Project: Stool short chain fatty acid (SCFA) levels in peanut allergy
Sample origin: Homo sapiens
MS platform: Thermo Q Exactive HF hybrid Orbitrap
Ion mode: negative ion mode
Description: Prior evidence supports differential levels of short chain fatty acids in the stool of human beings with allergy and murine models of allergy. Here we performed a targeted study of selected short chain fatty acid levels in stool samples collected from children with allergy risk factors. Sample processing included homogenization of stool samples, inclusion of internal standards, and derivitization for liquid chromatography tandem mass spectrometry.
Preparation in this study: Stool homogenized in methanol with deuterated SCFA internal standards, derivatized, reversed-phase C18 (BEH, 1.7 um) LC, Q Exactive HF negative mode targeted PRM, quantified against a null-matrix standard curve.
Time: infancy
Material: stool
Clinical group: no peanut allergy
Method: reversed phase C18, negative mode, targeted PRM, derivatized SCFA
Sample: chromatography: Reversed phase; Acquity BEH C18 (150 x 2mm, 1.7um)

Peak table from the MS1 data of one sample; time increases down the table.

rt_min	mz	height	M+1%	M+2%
4.16	189.923	1.5e4	-	-
4.16	280.825	1.2e4	-	-
4.16	156.066	1.1e4	-	-
4.17	213.887	1.8e4	-	-
4.17	195.002	1.7e4	-	-
4.17	330.899	1.4e4	-	-
4.17	317.101	1.3e4	-	-
4.17	192.052	1.2e4	-	-
4.17	159.859	1.2e4	-	-
4.17	179.093	1.3e4	-	-
4.17	168.875	1.1e4	-	-
4.17	267.909	1.0e4	-	-
4.17	174.914	1.0e4	-	-
4.18	207.052	2.0e4	-	-
4.18	231.854	1.5e4	-	-
4.18	157.086	1.2e4	-	-
4.18	236.878	1.1e4	-	-
4.18	162.933	1.1e4	-	-
4.18	218.104	1.0e4	-	-
4.18	170.833	1.0e4	-	-
4.18	190.881	2.6e4	-	-
4.18	216.853	1.5e4	-	-
4.18	247.095	1.1e4	-	-
4.18	200.880	1.1e4	-	-
4.18	179.065	1.1e4	-	-
4.19	349.938	1.4e4	-	-
4.19	191.107	1.2e4	-	-
4.19	223.047	1.1e4	-	-
4.19	165.906	1.1e4	-	-
4.19	227.967	1.0e4	-	-
4.19	252.904	9.7e3	-	-
4.19	163.026	9.5e3	-	-
4.19	291.884	1.6e4	-	-
4.19	265.896	1.1e4	-	-
4.19	263.890	9.6e3	-	-
4.20	228.963	1.2e4	-	-
4.21	190.975	2.1e4	-	-
4.21	174.933	1.1e4	-	-
4.21	246.848	1.4e4	-	-
4.21	343.906	1.3e4	-	-
4.21	219.934	1.2e4	-	-
4.21	229.050	1.2e4	-	-
4.21	188.094	1.1e4	-	-
4.22	174.886	2.6e4	-	-
4.22	177.844	2.4e4	-	-
4.22	242.068	1.3e4	-	-
4.22	241.911	1.0e4	-	-
4.23	303.085	1.3e4	-	-
4.23	152.977	1.2e4	-	-
4.23	251.995	1.2e4	-	-
4.23	319.116	1.0e4	-	-
4.24	261.851	2.4e4	-	-
4.24	257.864	1.9e4	-	-
4.24	261.892	1.6e4	-	-
4.24	166.014	1.3e4	-	-
4.24	261.111	1.1e4	-	-
4.25	250.888	2.2e4	-	-
4.25	246.886	2.1e4	-	-
4.25	219.862	1.6e4	-	-
4.25	324.859	1.2e4	-	-
4.25	181.902	1.2e4	-	-
4.25	252.916	1.2e4	-	-
4.25	193.932	1.1e4	-	-
4.25	263.889	1.0e4	-	-
4.25	253.955	1.6e4	-	-
4.25	162.041	1.3e4	-	-
4.25	165.906	1.3e4	-	-
4.25	168.029	1.2e4	-	-
4.26	193.815	2.2e4	-	-
4.26	179.841	2.2e4	-	-
4.26	151.940	1.1e4	-	-
4.26	284.100	1.0e4	-	-
4.26	232.944	2.0e4	-	-
4.26	158.071	1.2e4	-	-
4.26	227.967	1.2e4	-	-
4.27	211.831	1.6e4	-	-
4.27	204.934	1.5e4	-	-
4.27	179.065	1.4e4	-	-
4.27	212.057	1.2e4	-	-
4.27	151.070	1.2e4	-	-
4.27	162.933	1.2e4	-	-
4.27	201.041	1.1e4	-	-
4.27	233.935	1.1e4	-	-
4.27	157.086	1.0e4	-	-
4.27	331.933	1.5e4	-	-
4.27	161.056	1.4e4	-	-
4.28	334.881	1.3e4	-	-
4.28	333.096	1.0e4	-	-
4.28	265.896	1.4e4	-	-
4.29	238.083	1.5e4	-	-
4.29	251.995	1.0e4	-	-
4.29	252.903	1.0e4	-	-
4.29	285.084	1.2e4	-	-
4.29	267.848	1.2e4	-	-
4.30	183.067	1.5e4	-	-
4.30	221.104	1.3e4	-	-
4.30	335.111	1.2e4	-	-
4.30	156.049	1.2e4	-	-
4.30	182.921	4.2e4	-	-
4.30	209.018	1.4e4	-	-
4.30	244.851	1.2e4	-	-
4.31	161.056	1.4e4	-	-
4.31	233.934	1.2e4	-	-
4.31	225.956	1.2e4	-	-
4.31	266.883	1.1e4	-	-
4.31	259.861	1.2e4	-	-
4.32	270.085	1.5e4	-	-
4.32	283.069	1.4e4	-	-
4.32	271.069	1.0e4	-	-
4.32	199.007	1.1e4	-	-
4.33	167.836	2.0e4	-	-
4.33	186.044	1.2e4	-	-
4.33	166.014	1.1e4	-	-
4.34	186.933	1.3e4	-	-
4.35	161.056	1.7e4	-	-
4.35	284.100	1.3e4	-	-
4.35	328.117	1.1e4	-	-
4.35	344.112	1.0e4	-	-
4.36	299.090	1.5e4	-	-
4.36	208.036	1.4e4	-	-
4.36	256.069	1.6e4	-	-
4.36	312.095	1.5e4	-	-
4.36	151.070	1.4e4	-	-
4.36	249.074	1.4e4	-	-
4.36	162.049	1.3e4	-	-
4.37	210.063	1.5e4	-	-
4.37	226.058	1.3e4	-	-
4.37	169.833	1.8e4	-	-
4.37	255.867	1.7e4	-	-
4.37	158.072	1.2e4	-	-
4.38	215.079	1.5e4	-	-
4.38	171.077	1.5e4	-	-
4.38	190.975	1.4e4	-	-
4.38	251.090	1.4e4	-	-
4.38	310.080	1.3e4	-	-
4.38	232.944	1.3e4	-	-
4.39	182.921	2.5e4	-	-
4.39	194.076	1.4e4	-	-
4.39	228.963	1.2e4	-	-
4.39	265.890	1.0e4	-	-
4.40	323.111	1.4e4	-	-
4.40	320.111	1.2e4	-	-
4.40	204.041	1.2e4	-	-
4.41	229.916	1.5e4	-	-
4.41	292.069	1.3e4	-	-
4.41	279.074	1.3e4	-	-
4.42	159.893	1.7e4	-	-
4.42	204.934	1.4e4	-	-
4.43	158.056	3.0e4	-	-
4.43	161.056	1.7e4	-	-
4.43	267.110	1.4e4	-	-
4.43	203.034	1.6e4	-	-
4.43	273.074	1.4e4	-	-
4.43	152.034	1.3e4	-	-
4.43	186.044	1.2e4	-	-
4.43	233.934	1.1e4	-	-
4.44	235.047	1.6e4	-	-
4.44	154.923	1.5e4	-	-
4.44	257.958	1.7e4	-	-
4.44	206.076	1.3e4	-	-
4.45	182.921	2.4e4	-	-
4.45	190.975	1.5e4	-	-
4.45	234.912	1.3e4	-	-
4.45	256.095	1.6e4	-	-
4.45	172.036	1.6e4	-	-
4.46	163.009	3.1e4	-	-
4.46	188.067	2.3e4	-	-
4.46	204.036	1.6e4	-	-
4.46	187.039	1.5e4	-	-
4.46	152.001	1.3e4	-	-
4.46	248.115	1.6e4	-	-
4.46	209.104	1.6e4	-	-
4.47	188.082	1.8e4	-	-
4.47	186.042	1.6e4	-	-
4.47	228.099	1.5e4	-	-
4.47	173.023	1.4e4	-	-
4.47	160.014	1.3e4	-	-
4.47	216.909	1.8e4	-	-
4.48	151.014	3.2e4	-	-
4.48	288.110	2.0e4	-	-
4.48	312.122	1.7e4	-	-
4.48	254.078	1.7e4	-	-
4.48	158.072	1.5e4	-	-
4.48	204.041	1.6e4	-	-
4.48	156.049	1.5e4	-	-
4.48	171.077	1.5e4	-	-
4.48	316.948	1.4e4	-	-
4.48	236.068	1.4e4	-	-
4.49	194.093	1.6e4	-	-
4.49	288.937	1.5e4	-	-
4.49	218.034	1.8e4	-	-
4.49	265.911	1.4e4	-	-
4.50	272.090	1.8e4	-	-
4.50	304.116	1.6e4	-	-
4.50	394.891	1.6e4	-	-
4.50	245.116	1.3e4	-	-
4.50	283.068	1.7e4	-	-
4.51	175.027	2.4e4	-	-
4.51	170.012	2.0e4	-	-
4.51	209.104	1.7e4	-	-
4.51	190.975	1.2e4	-	-
4.51	158.056	3.3e4	-	-
4.51	161.055	2.5e4	-	-
4.51	182.921	2.2e4	-	-
4.51	330.096	1.8e4	-	-
4.51	290.101	1.7e4	-	-
4.52	215.042	1.7e4	-	-
4.52	269.116	1.7e4	-	-
4.52	198.997	1.6e4	-	-
4.52	186.025	1.6e4	-	-
4.52	216.909	1.6e4	-	-
4.53	190.081	1.6e4	-	-
4.53	229.916	1.6e4	-	-
4.54	193.036	2.2e4	-	-
4.54	199.073	2.1e4	-	-
4.54	208.036	2.0e4	-	-
4.54	256.095	1.7e4	-	-
4.54	179.022	1.7e4	-	-
4.54	171.077	1.7e4	-	-
4.54	257.958	1.7e4	-	-
4.54	151.070	1.4e4	-	-
4.54	292.069	1.8e4	-	-
4.54	318.096	1.4e4	-	-
4.54	158.056	3.2e4	-	-
4.54	181.036	2.2e4	-	-
4.54	269.079	2.0e4	-	-
4.54	156.077	2.0e4	-	-
4.54	274.106	1.8e4	-	-
4.54	282.111	1.8e4	-	-
4.54	227.042	1.6e4	-	-
4.54	285.084	1.5e4	-	-
4.55	208.934	2.0e4	-	-
4.55	186.044	1.4e4	-	-
4.56	285.171	2.8e4	-	-
4.56	235.047	1.8e4	-	-
4.56	203.068	2.5e4	-	-
4.56	182.921	2.0e4	-	-
4.56	328.904	1.6e4	-	-
4.56	275.880	1.4e4	-	-
4.57	165.030	3.9e4	-	-
4.57	243.074	3.6e4	-	-
4.57	169.025	3.4e4	-	-
4.57	230.078	2.8e4	-	-
4.57	268.069	2.6e4	-	-
4.57	236.068	2.1e4	-	-
4.57	298.079	1.5e4	-	-
4.57	262.058	1.4e4	-	-
4.58	213.063	3.8e4	-	-
4.58	181.061	3.3e4	-	-
4.58	220.073	2.9e4	-	-
4.58	288.110	2.5e4	-	-
4.58	188.067	2.4e4	-	-
4.58	270.085	2.3e4	-	-
4.58	174.051	2.3e4	-	-
4.58	329.101	2.2e4	-	-
4.58	162.049	2.0e4	-	-
4.58	241.892	1.5e4	-	-
4.58	249.063	4.0e4	-	-
4.58	306.085	3.3e4	-	-
4.58	202.062	2.7e4	-	-
4.58	195.060	1.9e4	-	-
4.58	234.158	1.8e4	-	-
4.58	284.090	1.6e4	-	-
4.58	287.126	1.6e4	-	-
4.58	206.076	1.6e4	-	-
4.58	228.099	1.6e4	-	-
4.58	326.101	1.5e4	-	-
4.58	192.060	1.5e4	-	-
4.59	187.039	1.6e4	-	-
4.59	226.047	2.9e4	-	-
4.59	211.039	2.6e4	-	-
4.59	267.110	2.0e4	-	-
4.59	274.106	1.8e4	-	-
4.60	282.085	4.4e4	-	-
4.60	308.100	3.2e4	-	-
4.60	200.023	2.7e4	-	-
4.60	155.009	2.2e4	-	-
4.60	248.900	1.8e4	-	-
4.60	173.023	1.8e4	-	-
4.60	310.116	1.6e4	-	-
4.60	171.031	1.5e4	-	-
4.60	156.915	1.4e4	-	-
4.60	277.094	1.7e4	-	-
4.60	238.932	1.5e4	-	-
4.60	279.074	2.0e4	-	-
4.60	194.927	2.0e4	-	-
4.60	202.083	1.8e4	-	-
4.60	312.095	1.8e4	-	-
4.60	203.034	1.8e4	-	-
4.60	176.960	1.5e4	-	-
4.61	196.036	3.8e4	-	-
4.61	158.056	3.5e4	-	-
4.61	216.062	2.7e4	-	-
4.61	280.069	2.7e4	-	-
4.61	173.020	2.7e4	-	-
4.61	313.106	2.2e4	-	-
4.61	206.033	2.0e4	-	-
4.61	156.077	1.8e4	-	-
4.61	221.079	1.8e4	-	-
4.61	182.899	1.8e4	-	-
4.61	215.042	1.7e4	-	-
4.61	208.036	1.7e4	-	-
4.61	246.886	1.7e4	-	-
4.61	150.946	1.6e4	-	-
4.61	290.101	1.8e4	-	-
4.62	364.127	2.0e4	-	-
4.62	320.112	1.7e4	-	-
4.62	318.096	1.6e4	-	-
4.62	295.080	1.4e4	-	-
4.62	198.997	2.5e4	-	-
4.62	362.122	1.6e4	-	-
4.63	241.058	3.7e4	-	-
4.63	281.101	2.0e4	-	-
4.63	236.068	1.7e4	-	-
4.63	220.147	1.5e4	-	-
4.63	261.099	1.5e4	-	-
4.63	330.132	1.4e4	-	-
4.63	240.074	3.3e4	-	-
4.63	265.058	2.0e4	-	-
4.63	191.946	1.7e4	-	-
4.63	269.116	1.6e4	-	-
4.63	328.904	1.5e4	-	-
4.63	216.937	1.5e4	-	-
4.64	265.911	1.6e4	-	-
4.64	151.070	1.8e4	-	-
4.64	237.089	1.4e4	-	-
4.65	161.056	2.0e4	-	-
4.65	227.793	1.4e4	-	-
4.65	365.884	1.4e4	-	-
4.65	199.073	2.2e4	-	-
4.65	182.921	2.2e4	-	-
4.65	217.050	1.5e4	-	-
4.65	316.875	1.3e4	-	-
4.66	236.929	2.8e4	-	-
4.66	284.090	2.4e4	-	-
4.66	194.093	2.2e4	-	-
4.66	310.080	1.8e4	-	-
4.66	287.126	1.8e4	-	-
4.66	192.060	1.8e4	-	-
4.66	285.084	1.6e4	-	-
4.66	186.025	1.5e4	-	-
4.68	320.100	2.2e4	-	-
4.68	235.047	2.1e4	-	-
4.68	320.111	1.7e4	-	-
4.68	318.096	1.7e4	-	-
4.68	271.069	1.6e4	-	-
4.68	251.090	2.2e4	-	-
4.68	302.090	1.7e4	-	-
4.68	262.058	1.6e4	-	-
4.68	255.074	3.8e4	-	-
4.68	253.058	3.1e4	-	-
4.68	268.105	2.6e4	-	-
4.68	216.830	1.8e4	-	-
4.68	228.052	1.7e4	-	-
4.68	202.083	1.7e4	-	-
4.69	229.073	4.4e4	-	-
4.69	190.038	3.6e4	-	-
4.69	291.085	3.4e4	-	-
4.69	228.062	3.4e4	-	-
4.69	242.078	2.7e4	-	-
4.69	273.074	2.7e4	-	-
4.69	151.025	2.6e4	-	-
4.69	281.089	2.6e4	-	-
4.69	302.101	2.6e4	-	-
4.69	269.079	2.0e4	-	-
4.69	228.099	1.9e4	-	-
4.69	306.121	1.7e4	-	-
4.69	224.079	4.1e4	-	-
4.69	222.099	3.6e4	-	-
4.69	254.090	3.4e4	-	-
4.69	174.030	3.4e4	-	-
4.69	246.063	3.3e4	-	-
4.69	229.058	3.2e4	-	-
4.69	238.058	3.0e4	-	-
4.69	223.047	2.8e4	-	-
4.69	199.083	2.8e4	-	-
4.69	174.051	2.7e4	-	-
4.69	304.105	2.7e4	-	-
4.69	321.095	2.5e4	-	-
4.69	240.063	2.4e4	-	-
4.69	274.106	2.3e4	-	-
4.69	193.036	2.2e4	-	-
4.69	344.111	2.2e4	-	-
4.69	218.034	2.1e4	-	-
4.69	231.052	2.0e4	-	-
4.69	206.076	2.0e4	-	-
4.69	194.076	2.0e4	-	-
4.69	316.948	1.9e4	-	-
4.69	160.014	1.9e4	-	-
4.69	163.070	1.7e4	-	-
4.69	348.106	1.6e4	-	-
4.69	151.033	1.5e4	-	-
4.69	227.042	1.5e4	-	-
4.70	238.094	4.4e4	-	-
4.70	276.074	3.8e4	-	-
4.70	292.105	3.8e4	-	-
4.70	158.056	3.6e4	-	-
4.70	294.085	3.6e4	-	-
4.70	183.040	3.6e4	-	-
4.70	317.101	3.4e4	-	-
